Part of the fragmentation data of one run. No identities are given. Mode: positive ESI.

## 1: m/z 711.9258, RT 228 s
133.086 (100) 711.924 (76) 177.110 (74) 89.058 (70) 709.962 (39)
709.442 (35) 701.439 (30) 243.150 (24) 124.079 (22) 309.187 (22)
700.934 (20) 131.070 (20) 221.134 (19) 134.086 (15) 645.290 (15)
265.167 (12) 703.921 (12) 166.088 (11) 189.000 (11) 704.428 (10)
297.812 (10) 87.040 (10) 212.114 (10) 164.106 (9) 144.074 (9)
227.104 (9) 449.772 (9) 441.261 (8)

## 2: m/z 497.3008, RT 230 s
133.084 (100) 89.058 (90) 479.262 (69) 177.111 (63) 461.253 (51)
480.264 (27) 221.137 (26) 166.089 (26) 102.068 (23) 215.126 (20)
188.101 (20) 462.264 (16) 155.097 (14) 124.080 (12) 146.094 (12)
481.264 (12) 80.055 (11) 210.115 (11) 347.187 (11) 232.131 (10)
144.074 (10) 276.155 (9) 247.167 (9) 117.092 (9) 287.170 (9)
87.042 (8) 437.249 (8) 131.068 (8)

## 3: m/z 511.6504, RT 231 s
133.084 (100) 89.059 (71) 177.110 (51) 215.125 (38) 102.066 (34)
188.102 (30) 221.138 (29) 166.090 (22) 199.123 (21) 146.094 (19)
254.139 (18) 155.101 (18) 232.129 (15) 144.076 (15) 80.056 (12)
298.169 (12) 87.042 (11) 353.214 (11) 90.062 (10) 265.164 (9)
309.166 (9) 121.099 (8) 124.081 (8) 189.122 (8) 168.104 (7)
259.153 (7) 210.119 (7) 509.314 (7)

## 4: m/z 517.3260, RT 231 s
89.058 (100) 133.084 (83) 177.111 (38) 215.123 (30) 102.067 (25)
199.122 (25) 144.077 (20) 221.136 (18) 124.079 (17) 166.088 (17)
265.163 (17) 155.099 (16) 515.327 (15) 146.093 (14) 188.099 (14)
479.282 (11) 159.106 (11) 87.043 (10) 216.134 (10) 515.276 (10)
303.176 (10) 497.298 (9) 219.119 (9) 195.127 (9) 232.129 (9)
480.292 (9) 80.054 (9) 514.322 (8)

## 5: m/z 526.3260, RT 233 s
133.085 (100) 89.058 (88) 177.112 (68) 221.137 (33) 124.080 (28)
166.089 (25) 155.099 (23) 199.130 (23) 80.054 (19) 232.131 (18)
254.143 (18) 215.129 (17) 243.150 (13) 144.078 (13) 168.108 (12)
265.164 (12) 210.118 (11) 102.069 (11) 188.103 (10) 309.182 (7)
87.043 (6) 381.211 (6) 117.088 (6) 212.135 (6) 131.065 (6)
353.219 (5) 176.103 (4) 274.174 (4)

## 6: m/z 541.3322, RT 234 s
133.086 (100) 89.059 (95) 177.111 (72) 265.166 (38) 188.103 (29)
221.139 (27) 215.123 (27) 166.091 (22) 124.077 (18) 117.086 (16)
144.075 (16) 102.068 (15) 254.141 (15) 146.093 (15) 155.102 (14)
232.126 (14) 80.054 (13) 198.125 (13) 239.150 (12) 87.042 (11)
243.155 (11) 503.272 (10) 210.118 (9) 391.222 (9) 199.123 (8)
506.348 (8) 111.070 (7) 145.078 (7)

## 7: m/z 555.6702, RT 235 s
133.084 (100) 89.059 (78) 177.110 (64) 124.079 (44) 215.126 (43)
155.099 (32) 146.094 (29) 188.104 (28) 102.072 (27) 221.135 (23)
265.161 (23) 276.155 (19) 287.165 (17) 199.126 (16) 134.089 (15)
166.092 (14) 353.215 (14) 548.328 (14) 254.142 (14) 243.166 (14)
283.171 (12) 550.647 (12) 173.077 (11) 523.270 (11) 210.119 (11)
301.839 (11) 316.859 (11) 481.275 (11)

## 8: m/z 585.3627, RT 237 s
89.059 (100) 133.086 (78) 177.111 (37) 215.128 (29) 124.082 (23)
254.142 (23) 144.074 (21) 243.153 (21) 155.098 (18) 210.114 (16)
265.164 (16) 320.178 (16) 553.278 (14) 430.250 (13) 221.136 (12)
102.068 (12) 199.128 (12) 583.313 (11) 129.100 (11) 166.090 (11)
579.673 (11) 168.110 (10) 188.105 (10) 449.872 (10) 87.040 (9)
577.682 (9) 240.115 (9) 80.055 (9)

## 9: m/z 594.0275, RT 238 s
177.112 (100) 89.059 (95) 133.085 (79) 199.126 (51) 155.100 (38)
221.137 (29) 80.054 (25) 591.256 (20) 265.166 (18) 124.080 (16)
591.372 (14) 295.697 (13) 592.268 (13) 146.093 (13) 102.064 (13)
225.144 (12) 456.212 (11) 591.660 (10) 592.356 (10) 117.090 (10)
345.171 (10) 591.295 (10) 247.152 (9) 556.249 (9) 166.097 (9)
188.094 (9) 305.147 (9) 265.141 (8)

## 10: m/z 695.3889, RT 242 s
133.084 (100) 134.089 (68) 261.106 (54) 102.002 (53) 201.048 (53)
285.188 (52) 692.085 (51) 309.673 (44) 447.137 (44) 265.155 (42)
290.138 (42) 341.146 (42) 593.044 (42) 655.389 (42) 659.143 (42)
111.085 (41) 549.340 (41) 660.351 (41) 685.439 (41) 692.418 (41)
133.064 (38) 161.129 (38) 493.136 (38) 663.257 (38) 690.863 (38)
175.095 (37) 234.164 (37) 386.138 (37)

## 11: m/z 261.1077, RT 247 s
261.111 (100) 209.100 (7) 231.101 (5) 208.104 (5) 250.138 (5)
139.113 (5) 230.864 (4) 171.112 (4) 123.112 (3) 199.172 (3)
198.181 (3) 88.079 (3)

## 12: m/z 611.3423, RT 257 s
293.185 (100) 611.351 (93) 168.101 (70) 294.192 (35) 275.175 (28)
590.306 (24) 465.222 (20) 609.355 (18) 150.089 (15) 169.106 (14)
293.123 (13) 451.547 (13) 279.151 (12) 609.295 (12) 98.021 (11)
270.132 (11) 591.320 (10) 131.000 (9) 133.083 (9) 169.019 (9)
414.873 (9) 411.251 (9) 404.958 (9) 132.073 (8) 232.137 (8)
368.220 (8) 98.067 (8) 229.060 (8)

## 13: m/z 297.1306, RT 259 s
297.128 (100) 237.109 (10) 194.095 (7) 236.142 (7) 294.906 (7)
273.009 (5) 235.137 (5) 130.083 (5) 215.128 (5) 243.125 (5)
95.085 (5) 219.179 (5) 105.069 (4) 145.100 (4) 227.009 (4)
279.226 (4) 189.099 (4) 253.066 (3) 175.110 (3) 139.015 (3)

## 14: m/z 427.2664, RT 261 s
427.266 (100) 425.216 (11) 101.059 (9) 333.212 (9) 365.157 (8)
407.294 (8) 302.118 (7) 213.110 (7) 99.078 (7) 297.098 (7)
129.094 (6) 225.168 (6) 379.168 (6) 224.070 (6) 409.257 (6)
383.137 (5) 256.124 (5) 364.087 (5) 227.104 (5) 277.179 (5)
269.128 (5) 407.244 (5) 163.041 (5) 264.914 (5) 293.189 (5)
303.242 (5) 340.712 (5) 341.192 (5)

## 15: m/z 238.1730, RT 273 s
238.174 (100) 88.091 (11) 190.978 (10) 159.078 (9) 89.057 (9)
177.129 (8) 213.926 (8) 215.924 (7) 156.975 (7) 216.918 (7)
120.051 (7) 131.007 (6) 177.106 (6)

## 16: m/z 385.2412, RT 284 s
383.175 (100) 231.139 (73) 323.143 (54) 161.098 (54) 147.075 (51)
263.170 (42) 382.182 (42) 266.164 (39) 179.016 (33) 383.326 (28)
121.087 (28) 191.014 (28) 149.091 (27) 205.045 (27) 269.203 (27)
253.122 (26) 199.133 (25) 270.161 (25) 309.224 (25) 101.057 (24)
383.097 (24) 243.173 (23) 370.247 (23) 315.227 (22) 367.224 (22)
128.060 (20) 324.281 (20) 383.288 (20)

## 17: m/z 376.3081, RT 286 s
376.306 (100) 95.083 (18) 162.108 (17) 121.062 (15) 208.116 (12)
239.163 (12) 121.102 (12) 179.145 (12) 146.076 (10) 161.130 (10)
299.189 (10) 159.116 (9) 176.105 (9) 197.160 (9) 274.193 (9)
282.243 (9) 137.094 (9) 175.119 (9) 220.101 (9) 313.947 (9)
241.140 (8) 301.166 (8) 81.072 (7) 306.061 (7) 342.164 (7)
99.987 (7) 209.125 (7) 120.086 (6)

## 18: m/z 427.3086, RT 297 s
171.137 (100) 409.279 (14) 172.140 (12) 410.287 (3)

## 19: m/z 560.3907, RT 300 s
171.137 (100) 558.385 (39) 541.358 (21) 172.140 (13) 133.084 (5)
89.059 (5) 542.360 (5)

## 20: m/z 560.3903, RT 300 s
171.137 (100) 558.385 (64) 541.358 (28) 172.141 (12) 542.361 (8)
133.085 (6) 89.059 (5) 177.111 (4) 560.391 (3)

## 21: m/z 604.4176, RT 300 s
171.137 (100) 602.411 (57) 585.383 (18) 172.141 (11) 133.084 (7)
586.389 (6) 89.059 (5) 604.415 (4) 177.112 (3)

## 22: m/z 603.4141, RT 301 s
171.137 (100) 585.385 (22) 603.415 (22) 172.140 (10) 586.388 (7)
89.059 (6) 133.084 (5) 177.111 (3)

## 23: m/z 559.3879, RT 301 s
171.137 (100) 541.358 (18) 559.388 (13) 172.140 (10) 133.085 (6)
542.362 (6) 89.058 (5)

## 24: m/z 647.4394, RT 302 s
171.137 (100) 647.442 (22) 629.413 (11) 172.141 (10) 89.059 (7)
133.085 (7) 630.415 (4) 177.112 (3)

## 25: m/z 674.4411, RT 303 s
171.137 (100) 172.142 (10) 89.058 (9) 133.085 (7) 674.439 (7)

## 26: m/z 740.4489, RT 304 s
740.450 (100) 171.136 (3) 172.137 (2) 133.088 (2) 596.327 (2)
595.310 (2)

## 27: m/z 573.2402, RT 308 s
440.222 (100) 573.243 (62) 250.103 (57) 308.144 (54) 292.150 (47)
276.115 (45) 466.205 (36) 422.213 (34) 438.208 (33) 306.128 (29)
380.158 (20) 441.218 (20) 570.317 (20) 238.102 (19) 309.152 (17)
294.132 (17) 571.335 (16) 292.076 (14) 295.132 (14) 422.134 (13)
252.112 (11) 362.160 (10) 423.231 (10) 225.066 (10) 420.194 (10)
557.261 (10) 237.093 (10) 467.212 (9)

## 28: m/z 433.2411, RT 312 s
119.084 (100) 135.079 (61) 415.210 (52) 281.136 (19) 416.216 (18)
120.087 (14) 129.054 (11) 111.043 (7) 136.082 (7) 405.160 (6)
295.115 (6) 117.069 (5) 133.066 (5) 417.218 (4) 147.065 (4)
107.084 (4) 430.137 (3) 431.257 (3) 423.169 (3)

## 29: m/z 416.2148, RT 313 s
119.084 (100) 135.079 (15) 120.088 (12) 133.063 (3) 416.213 (3)

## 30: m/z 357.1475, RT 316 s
357.148 (100) 332.198 (13) 187.023 (9) 263.069 (8) 351.737 (8)
207.082 (7) 355.260 (7) 332.100 (7) 314.181 (7) 183.099 (6)
325.217 (6) 355.177 (6) 111.074 (6) 196.106 (6) 146.922 (6)
147.110 (6) 191.073 (6) 355.243 (6) 355.142 (5) 313.184 (5)
313.106 (4) 205.154 (4) 243.196 (4) 341.251 (4)

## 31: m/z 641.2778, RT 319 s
641.277 (100) 639.301 (59) 199.146 (21) 581.257 (19) 521.236 (8)
200.152 (7) 638.284 (7) 582.257 (6) 579.279 (6) 519.255 (6)
257.189 (5) 327.200 (5) 330.216 (5) 89.058 (5) 401.192 (4)
259.168 (4) 521.193 (4) 269.212 (4) 461.221 (3) 583.284 (3)
459.234 (3) 580.287 (3) 638.476 (3) 477.210 (3) 522.236 (3)
605.435 (3) 142.079 (3) 157.097 (3)

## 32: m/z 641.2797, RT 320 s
641.278 (100) 639.301 (62) 581.261 (28) 579.278 (20) 519.258 (19)
199.144 (15) 521.231 (14) 185.151 (10) 259.170 (9) 257.192 (9)
197.129 (7) 582.271 (7) 237.066 (7) 177.111 (6) 459.242 (6)
330.204 (6) 119.082 (5) 580.286 (5) 522.244 (5) 638.426 (5)
399.209 (5) 580.247 (5) 579.828 (4) 520.256 (4) 387.152 (4)
170.104 (4) 241.194 (4) 258.197 (4)

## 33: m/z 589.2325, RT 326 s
589.230 (100) 185.075 (18) 133.083 (10) 460.171 (9) 586.362 (9)
587.325 (8) 227.193 (6) 241.074 (6) 389.164 (6) 293.117 (5)
338.118 (5) 166.069 (5) 200.176 (5) 282.130 (5) 369.223 (5)
177.115 (5) 587.393 (5) 333.198 (4) 498.196 (4) 244.164 (4)
292.016 (4) 424.741 (4) 445.264 (4) 223.120 (4) 312.697 (4)
329.144 (4) 117.090 (4) 151.940 (4)

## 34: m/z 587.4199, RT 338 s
199.168 (100) 569.390 (24) 587.420 (20) 200.172 (13) 570.393 (7)
133.085 (6) 89.059 (5) 177.110 (3)

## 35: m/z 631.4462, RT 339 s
199.169 (100) 631.445 (15) 200.172 (12) 613.416 (11) 133.085 (6)
89.058 (6) 614.419 (4)

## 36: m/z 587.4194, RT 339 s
199.168 (100) 569.390 (14) 200.172 (13) 587.420 (13) 570.395 (5)
89.059 (5) 133.084 (4)

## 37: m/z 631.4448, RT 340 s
199.168 (100) 631.446 (18) 613.416 (14) 200.172 (12) 133.085 (8)
89.059 (7) 614.422 (4)

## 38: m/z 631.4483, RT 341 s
199.169 (100) 631.448 (18) 613.418 (13) 200.171 (11) 133.084 (6)
89.059 (6) 614.420 (4)

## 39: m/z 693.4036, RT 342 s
693.405 (100) 371.161 (16) 349.180 (7) 199.167 (7) 133.084 (6)
691.341 (6) 635.411 (5) 144.073 (4) 636.389 (4) 691.462 (4)
614.465 (4) 160.127 (4) 319.653 (4) 406.362 (4) 567.381 (3)
155.097 (3) 468.783 (3) 689.469 (3) 561.326 (3) 398.243 (3)
676.364 (3) 255.103 (3) 369.246 (3) 527.313 (3) 393.270 (3)
654.277 (3) 79.052 (3) 342.711 (3)

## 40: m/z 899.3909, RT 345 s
899.393 (100) 897.417 (56) 840.373 (12) 839.345 (12) 169.097 (12)
599.281 (11) 837.403 (11) 197.136 (11) 479.240 (10) 896.523 (10)
219.116 (10) 896.430 (10) 338.213 (9) 337.221 (8) 897.327 (8)
840.450 (7) 645.647 (7) 308.335 (6) 397.238 (6) 814.143 (6)
277.196 (6) 717.339 (6) 477.254 (6) 154.071 (6) 313.273 (6)
167.084 (6) 319.242 (6) 731.348 (6)

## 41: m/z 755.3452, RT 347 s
755.351 (100) 753.368 (75) 695.332 (29) 693.343 (13) 253.194 (11)
575.288 (10) 170.107 (9) 159.114 (8) 635.321 (7) 212.151 (7)
696.322 (7) 751.492 (7) 751.374 (6) 753.496 (6) 395.222 (6)
633.336 (6) 745.408 (6) 455.242 (6) 752.492 (6) 393.232 (5)
752.334 (5) 634.324 (5) 221.133 (5) 133.097 (5) 456.243 (5)
515.272 (5) 145.099 (5) 516.258 (4)

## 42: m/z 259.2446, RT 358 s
230.247 (100) 240.233 (24) 259.246 (16) 231.250 (14) 212.239 (11)

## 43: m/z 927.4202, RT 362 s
925.443 (100) 927.423 (83) 867.406 (22) 826.569 (20) 625.340 (17)
747.362 (15) 923.440 (12) 627.313 (10) 159.115 (10) 235.148 (10)
687.328 (9) 924.478 (9) 807.364 (9) 223.156 (9) 866.426 (9)
742.952 (9) 847.599 (8) 305.219 (8) 133.084 (8) 89.061 (8)
121.105 (8) 869.402 (8) 865.419 (7) 660.101 (7) 195.115 (7)
925.529 (7) 923.539 (6) 141.067 (6)

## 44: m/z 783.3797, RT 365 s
783.381 (100) 781.395 (67) 723.351 (22) 721.376 (18) 724.362 (16)
779.386 (12) 481.290 (12) 483.261 (12) 601.338 (11) 780.392 (10)
602.349 (9) 663.322 (8) 133.082 (8) 543.291 (7) 541.321 (7)
177.109 (6) 145.101 (6) 722.380 (6) 780.523 (6) 544.293 (6)
719.359 (6) 148.124 (5) 441.328 (5) 775.969 (5) 199.044 (5)
221.141 (5) 779.470 (5) 764.465 (5)

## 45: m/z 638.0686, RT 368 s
133.084 (100) 89.058 (58) 177.110 (57) 636.071 (40) 636.405 (31)
221.135 (30) 291.231 (30) 247.206 (23) 635.341 (22) 155.097 (21)
166.090 (20) 144.078 (19) 407.200 (19) 146.092 (18) 630.733 (18)
188.103 (17) 631.068 (17) 635.403 (16) 495.260 (16) 85.099 (16)
355.225 (15) 127.145 (14) 630.396 (14) 265.163 (13) 451.229 (13)
227.199 (12) 165.091 (11) 632.719 (11)

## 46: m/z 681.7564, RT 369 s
133.085 (100) 89.059 (42) 681.754 (38) 177.112 (36) 221.136 (26)
680.106 (26) 247.204 (20) 291.236 (19) 679.444 (18) 407.199 (17)
495.255 (13) 451.230 (13) 678.774 (12) 276.153 (12) 674.421 (12)
232.134 (12) 311.203 (11) 87.042 (11) 678.446 (11) 85.099 (10)
678.413 (10) 144.075 (10) 287.147 (10) 165.090 (9) 166.088 (9)
295.691 (8) 80.053 (7) 131.068 (7)

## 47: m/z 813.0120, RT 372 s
227.200 (100) 813.012 (70) 810.536 (46) 133.085 (45) 811.036 (39)
89.059 (19) 177.110 (18) 247.204 (16) 291.233 (15) 221.137 (10)
121.064 (9) 811.487 (9) 131.069 (7) 265.167 (7) 407.201 (6)
228.202 (6) 175.095 (6) 87.041 (5) 166.088 (5) 102.066 (5)
165.089 (5) 495.256 (4) 147.078 (4) 144.076 (4) 451.230 (4)
85.101 (4) 805.001 (4) 80.054 (4)

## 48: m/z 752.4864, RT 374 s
752.486 (100) 749.451 (10) 749.955 (8) 750.457 (4) 133.085 (4)
89.058 (4) 551.303 (3) 177.111 (3) 227.201 (3) 221.137 (2)
228.202 (2) 750.956 (2) 749.537 (1)

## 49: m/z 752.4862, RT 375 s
752.487 (100) 749.452 (5) 749.955 (4) 551.304 (3) 133.085 (2)
227.199 (2) 750.454 (2) 228.204 (2) 89.060 (2) 177.112 (2)
748.534 (2)

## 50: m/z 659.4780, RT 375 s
227.200 (100) 659.479 (18) 228.203 (15) 641.447 (11) 133.085 (6)
89.059 (6) 642.454 (4) 177.112 (3)

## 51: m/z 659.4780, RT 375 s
227.200 (100) 659.477 (27) 641.447 (18) 228.203 (14) 133.085 (7)
89.059 (7) 642.450 (6) 177.111 (4)

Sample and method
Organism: Homo sapiens
MS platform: maXis
Preparation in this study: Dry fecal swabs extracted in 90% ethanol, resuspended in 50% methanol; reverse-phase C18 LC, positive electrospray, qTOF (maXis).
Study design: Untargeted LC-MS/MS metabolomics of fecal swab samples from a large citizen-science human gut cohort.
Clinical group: unhealthy (not otherwise specified)
Extract: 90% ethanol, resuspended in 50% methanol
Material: feces
Title: AmericanGut3K dataset
